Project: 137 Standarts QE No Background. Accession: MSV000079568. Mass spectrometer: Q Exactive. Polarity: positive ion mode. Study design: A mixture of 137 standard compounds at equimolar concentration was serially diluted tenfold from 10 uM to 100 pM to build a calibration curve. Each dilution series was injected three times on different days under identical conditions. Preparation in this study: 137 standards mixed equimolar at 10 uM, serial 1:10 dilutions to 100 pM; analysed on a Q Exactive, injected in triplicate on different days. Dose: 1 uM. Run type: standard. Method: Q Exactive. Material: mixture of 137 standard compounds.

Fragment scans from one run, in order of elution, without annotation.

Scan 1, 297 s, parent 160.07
strong (>30%): 97.9918 114.0375
medium (5-30%): 113.9641 129.9532 135.1167
weak (<5%): 91.0548 107.0860 128.9503 131.9739 133.9551 135.9454 145.1004

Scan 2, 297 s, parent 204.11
strong (>30%): 195.0507 204.1077
medium (5-30%): 84.9603 161.0718 162.9733 180.9843
weak (<5%): 80.0157 102.9706 153.0589 162.0724

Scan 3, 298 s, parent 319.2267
strong (>30%): 105.0702 131.0856 145.1014 173.1326 203.1430 273.2216 283.2053 301.2157
medium (5-30%): 95.0860 109.1017 117.0701 147.0803 161.1326 185.1329

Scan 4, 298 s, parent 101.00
strong (>30%): 83.0497
medium (5-30%): 82.0117 86.0040 87.0021 89.0025 101.0034
weak (<5%): 76.9988 77.9967 83.0859 84.0897 90.1265 91.0167

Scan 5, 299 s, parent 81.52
strong (>30%): 79.0184 79.0547

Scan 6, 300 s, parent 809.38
strong (>30%): 122.0967
medium (5-30%): 214.0858 240.1022 263.1542 291.1494 323.1752 481.1974 497.1932 499.2053 557.2134 628.2658
weak (<5%): 192.1018 404.1958 600.2686

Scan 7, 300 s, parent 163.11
strong (>30%): 84.9603 139.9822
medium (5-30%): 80.9456 116.9664 163.1115
weak (<5%): 98.9561 102.9707 107.0860 135.0806 135.1170 145.1019

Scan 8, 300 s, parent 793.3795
strong (>30%): 122.0967
medium (5-30%): 214.0866 240.1021 263.1547 291.1483 323.1752 347.1754 483.2144 541.2181 612.2720
weak (<5%): 379.2013 481.1972 521.4213 640.2584

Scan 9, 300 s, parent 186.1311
strong (>30%): 79.0216 145.1043 163.1150
medium (5-30%): 75.0267 77.0063 81.0457 93.0372 95.0163 127.0940 130.1233 177.7805 183.1111

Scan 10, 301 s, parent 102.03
strong (>30%): 79.0185
medium (5-30%): 88.0237
weak (<5%): 84.0531 91.0017

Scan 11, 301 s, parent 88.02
strong (>30%): 76.9984 86.0034
medium (5-30%): 77.0028 79.0222 85.0074 88.0222

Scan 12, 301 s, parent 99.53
strong (>30%): 76.9989 81.0706 86.0042 88.0049 95.0094
medium (5-30%): 79.0549 83.0860 97.0101
weak (<5%): 79.0221 80.8729 87.0049

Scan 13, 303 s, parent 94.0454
strong (>30%): 80.0351 82.0144 92.0005
medium (5-30%): 77.0297 91.0014 94.0419

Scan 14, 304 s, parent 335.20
strong (>30%): 278.0896
medium (5-30%): 84.0814 111.9051 123.0423 160.0430 176.0714 217.0648 220.0427 275.2003 294.1729 303.1797 312.1857 313.8933 321.1897

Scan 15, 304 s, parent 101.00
strong (>30%): 83.0497
medium (5-30%): 82.0117 87.0020 89.0025 101.0036
weak (<5%): 89.0138 89.0204 91.0170 96.0068 98.0077

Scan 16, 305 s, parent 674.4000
strong (>30%): 572.3138 573.3159
medium (5-30%): 368.2776 417.1649 418.1668 419.1673 434.1887 435.1920 436.1944 571.3121 674.3982
weak (<5%): 243.0950 272.0939 369.2827

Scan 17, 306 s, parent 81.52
strong (>30%): 79.0185 79.0548

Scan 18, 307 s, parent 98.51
strong (>30%): 87.0046
medium (5-30%): 77.9993 81.0704 90.9482 96.0098
weak (<5%): 79.0551 86.0041

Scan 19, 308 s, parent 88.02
strong (>30%): 76.9988 86.0042 88.0222
medium (5-30%): 86.0080

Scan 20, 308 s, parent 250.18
strong (>30%): 250.1777
medium (5-30%): 98.9758 116.9862
weak (<5%): 113.0338 140.0022 161.0962

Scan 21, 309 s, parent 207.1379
strong (>30%): 105.0702 109.1015 161.1324 163.1118 189.1272 207.1378
medium (5-30%): 81.0705 95.0498 97.0288 107.0859 119.0857 125.0964 147.0803 147.1168

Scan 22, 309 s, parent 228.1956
strong (>30%): 81.0705 83.0861 95.0860 97.1015 109.1016 175.1482
medium (5-30%): 93.0702 119.0860 123.1169 133.1012 137.0962 147.1167 151.1482 193.1587

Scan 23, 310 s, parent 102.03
strong (>30%): 79.0185
medium (5-30%): 88.0236

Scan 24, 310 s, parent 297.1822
strong (>30%): 159.0806 160.0839
medium (5-30%): 109.1015 133.0650 134.0682 256.1774 297.1823
weak (<5%): 95.0861 110.1047 114.9616 145.0651 211.9765 248.8766

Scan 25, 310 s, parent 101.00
strong (>30%): 83.0498
medium (5-30%): 82.0115 87.0021 89.0028 98.0077 101.0037
weak (<5%): 77.9969 84.0896 86.0043 95.0097

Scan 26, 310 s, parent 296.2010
strong (>30%): 133.0649 159.0805
medium (5-30%): 95.0861 109.1016 145.0649 255.1743
weak (<5%): 173.0963

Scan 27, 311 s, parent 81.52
strong (>30%): 79.0185 79.0550

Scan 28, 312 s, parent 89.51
strong (>30%): 87.0046
medium (5-30%): 75.4967 77.9995
weak (<5%): 87.5067

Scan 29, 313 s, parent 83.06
strong (>30%): 80.0351 83.0610

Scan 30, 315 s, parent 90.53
strong (>30%): 79.0185 88.0047 88.0238
medium (5-30%): 84.9464

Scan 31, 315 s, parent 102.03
strong (>30%): 79.0185
medium (5-30%): 88.0237
weak (<5%): 84.0532 91.0016

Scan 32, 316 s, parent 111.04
strong (>30%): 88.0047
medium (5-30%): 79.0185 83.0499 93.0702 97.0103
weak (<5%): 77.9996 91.0548 101.0254 106.0041

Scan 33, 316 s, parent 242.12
strong (>30%): 114.0916
medium (5-30%): 97.0652 101.0424 146.0634

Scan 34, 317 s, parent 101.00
strong (>30%): 83.0497
medium (5-30%): 89.0025 101.0036
weak (<5%): 76.9988 82.0116 83.0862 87.0020 90.0013 98.0078

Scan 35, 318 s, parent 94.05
strong (>30%): 80.0350 82.0144
medium (5-30%): 82.9945 91.0013 92.0000

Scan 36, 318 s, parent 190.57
strong (>30%): 148.0631
medium (5-30%): 97.0652 121.0525 140.0513 153.0420 167.9770
weak (<5%): 116.9665 139.9819 149.0668 169.0868

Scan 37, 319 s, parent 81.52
strong (>30%): 79.0185 79.0549
weak (<5%): 75.9315

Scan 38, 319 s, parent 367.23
strong (>30%): 289.2159
medium (5-30%): 97.0652 109.0652
weak (<5%): 79.0219 253.1953 271.2054 316.0893 356.2019

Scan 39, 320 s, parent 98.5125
strong (>30%): 87.0046
medium (5-30%): 77.9995 81.0706 90.9481 96.0097

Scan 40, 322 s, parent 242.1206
strong (>30%): 114.0916
medium (5-30%): 97.0652 101.0423 146.0638

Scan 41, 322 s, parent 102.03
strong (>30%): 79.0185
medium (5-30%): 88.0237
weak (<5%): 84.0532 90.0012 91.0014

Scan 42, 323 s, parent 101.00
strong (>30%): 83.0497
medium (5-30%): 82.0117 87.0022 89.0024 101.0034
weak (<5%): 83.0864 86.0041 98.0077

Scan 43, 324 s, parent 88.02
strong (>30%): 76.9988 86.0042 86.0076 88.0220
medium (5-30%): 85.0073

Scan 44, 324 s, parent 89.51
strong (>30%): 87.0046
medium (5-30%): 75.4966 77.9994
weak (<5%): 87.5060

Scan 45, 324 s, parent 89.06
strong (>30%): 87.0046
medium (5-30%): 77.9994
weak (<5%): 86.0041

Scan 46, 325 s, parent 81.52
strong (>30%): 79.0185 79.0549

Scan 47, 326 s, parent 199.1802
strong (>30%): 100.0761 111.1171 199.1808
medium (5-30%): 83.0859
weak (<5%): 81.0706 85.9484 117.1021

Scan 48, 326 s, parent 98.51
strong (>30%): 87.0046
medium (5-30%): 77.9993 81.0705 90.9482 96.0098

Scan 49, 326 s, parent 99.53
strong (>30%): 76.9989 81.0704 86.0042 88.0048 97.0100
medium (5-30%): 79.0550 83.0863 87.0047 95.0093
weak (<5%): 78.9994 79.0220 90.9484

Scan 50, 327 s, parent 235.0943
strong (>30%): 113.9641 179.1064 220.0951 235.0947
medium (5-30%): 120.0491 128.9157 135.0805 186.0647

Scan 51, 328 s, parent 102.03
strong (>30%): 79.0184 88.0237

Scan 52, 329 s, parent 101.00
strong (>30%): 83.0497
medium (5-30%): 82.0118 87.0020 89.0026 90.0013 98.0076 101.0038
weak (<5%): 86.0038 98.8637

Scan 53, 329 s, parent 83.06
strong (>30%): 83.0609
medium (5-30%): 77.9261 80.0351

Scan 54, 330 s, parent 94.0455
strong (>30%): 80.0349 82.0143
medium (5-30%): 91.0013 92.0000

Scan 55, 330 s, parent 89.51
strong (>30%): 87.0046
medium (5-30%): 75.4967 77.9994
weak (<5%): 87.5057

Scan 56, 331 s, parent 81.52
strong (>30%): 79.0185 79.0548

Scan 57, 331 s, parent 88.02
strong (>30%): 76.9987 86.0041 88.0221
medium (5-30%): 85.0073

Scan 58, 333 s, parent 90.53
strong (>30%): 79.0185 88.0048
medium (5-30%): 87.0043 88.0236
weak (<5%): 84.9463

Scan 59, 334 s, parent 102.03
strong (>30%): 79.0185
medium (5-30%): 88.0237

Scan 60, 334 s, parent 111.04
strong (>30%): 88.0048 97.0101
medium (5-30%): 79.0185 93.0703
weak (<5%): 78.9995 83.0496 83.0859 87.0046 91.0545 95.0497

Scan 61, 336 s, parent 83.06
strong (>30%): 83.0497 83.0609
medium (5-30%): 82.0144 83.0162 83.0858

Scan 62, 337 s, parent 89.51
strong (>30%): 87.0046
medium (5-30%): 75.4967 77.9994
weak (<5%): 87.5063

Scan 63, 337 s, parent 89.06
strong (>30%): 87.0046
medium (5-30%): 77.9994

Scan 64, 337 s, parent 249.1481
strong (>30%): 107.0858 145.1012 161.0961 163.1116 173.0960 185.1327 189.1272 191.1065 203.1429 231.1379 249.1482
medium (5-30%): 133.1013 149.0963 213.1272

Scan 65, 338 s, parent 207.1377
strong (>30%): 207.1378
medium (5-30%): 81.0704 93.0702 105.0703 107.0858 119.0857 121.1015 133.1015 149.0965 151.1118 161.1325 165.0913 179.1428 189.1282

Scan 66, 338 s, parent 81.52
strong (>30%): 79.0184 79.0548

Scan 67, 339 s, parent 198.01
strong (>30%): 174.9914 193.0020
medium (5-30%): 156.9808 157.0700
weak (<5%): 110.9756 128.9863 146.9964 166.0749

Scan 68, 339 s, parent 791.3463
strong (>30%): 261.1459
medium (5-30%): 141.0157 163.1116 243.1353 289.1407
weak (<5%): 145.1014 207.1385 221.1534 247.1297 361.1618 407.1674

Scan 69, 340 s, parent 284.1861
strong (>30%): 145.1012 163.1117
medium (5-30%): 81.0703 93.0703 95.0495 105.0702 107.0859 119.0859 121.0652 121.1013 131.0856 133.1015 135.1171 173.0960

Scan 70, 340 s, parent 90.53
strong (>30%): 79.0184 88.0048
medium (5-30%): 84.9464 88.0237

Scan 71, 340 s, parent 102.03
strong (>30%): 79.0185
medium (5-30%): 88.0238

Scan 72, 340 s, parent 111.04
strong (>30%): 88.0048 97.0100
medium (5-30%): 78.9997 93.0706
weak (<5%): 79.0184 83.0499 87.0045

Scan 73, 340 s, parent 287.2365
strong (>30%): 147.1169 159.1169 213.1638 269.2260
medium (5-30%): 133.1013 135.1168 145.1010 161.1325 173.1326 187.1482 199.1482 227.1793 229.1944 287.2357

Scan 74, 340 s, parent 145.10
strong (>30%): 121.9664
medium (5-30%): 103.9560 145.1012
weak (<5%): 105.0704 117.0700 122.0192 130.0781 131.9619

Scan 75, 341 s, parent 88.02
strong (>30%): 86.0040 86.0073 88.0221
medium (5-30%): 76.9983 77.0020 77.9883 78.9064 85.0074

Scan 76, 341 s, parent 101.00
strong (>30%): 83.0498 89.0024
medium (5-30%): 82.0118 87.0021 98.0078 101.0036
weak (<5%): 78.0158 83.0864 84.0896 90.0323

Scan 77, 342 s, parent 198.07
strong (>30%): 174.9914 193.0020
medium (5-30%): 156.9809 157.0699
weak (<5%): 110.9757 146.9959

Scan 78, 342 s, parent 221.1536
strong (>30%): 163.1117
medium (5-30%): 145.1012 221.1535
weak (<5%): 93.0705 105.0702 107.0858 135.1169 203.1430

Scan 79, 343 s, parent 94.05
strong (>30%): 80.0349 82.0144
medium (5-30%): 91.0015 92.0004

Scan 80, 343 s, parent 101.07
strong (>30%): 83.0498
medium (5-30%): 84.0895 89.0025 101.0714
weak (<5%): 79.9979 83.0866 87.0022 89.0587 90.0014

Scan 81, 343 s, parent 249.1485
strong (>30%): 145.1011 161.0961 163.1120 173.0961 189.1275 191.1069 203.1428 231.1376 249.1483
medium (5-30%): 107.0856 119.0857 149.0964 185.1326 213.1259

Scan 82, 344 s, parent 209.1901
strong (>30%): 95.0861 125.0962 153.1273 209.1900
medium (5-30%): 83.0859 85.0653 107.0859 109.1015 121.1014 133.1010 135.1169 149.1324 151.1116 173.1329

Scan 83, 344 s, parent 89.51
strong (>30%): 87.0046
medium (5-30%): 75.4966 77.9993
weak (<5%): 87.5063

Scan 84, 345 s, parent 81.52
strong (>30%): 79.0184 79.0547

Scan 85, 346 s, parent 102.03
strong (>30%): 79.0184 88.0237

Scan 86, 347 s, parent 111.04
strong (>30%): 88.0047 97.0100
medium (5-30%): 93.0704 105.0338
weak (<5%): 79.0184 83.0498 83.0862 87.0046 91.0549 95.0497

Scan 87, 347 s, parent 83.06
strong (>30%): 83.0609
medium (5-30%): 80.0350

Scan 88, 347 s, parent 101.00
strong (>30%): 83.0497
medium (5-30%): 89.0023 98.0075 101.0036
weak (<5%): 82.0116 83.0861 84.0896 90.0012 99.0063

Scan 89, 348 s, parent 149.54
strong (>30%): 121.0287 138.0332 147.0384
medium (5-30%): 105.9633 116.9664 129.0279 139.9823 140.9513
weak (<5%): 80.9456 93.0706 98.9556 121.1013 122.0318 126.9718

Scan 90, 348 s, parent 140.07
strong (>30%): 138.0332 140.0682
medium (5-30%): 80.9456 105.0338 111.9687 116.9657 129.0282
weak (<5%): 81.0338 95.0495 98.9561 111.0180 114.0893 116.9724

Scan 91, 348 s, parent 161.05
strong (>30%): 138.0332 147.0384
medium (5-30%): 105.0337 129.0278 133.0648 137.9868 156.0432 158.0290
weak (<5%): 114.9709 117.0699 120.0227
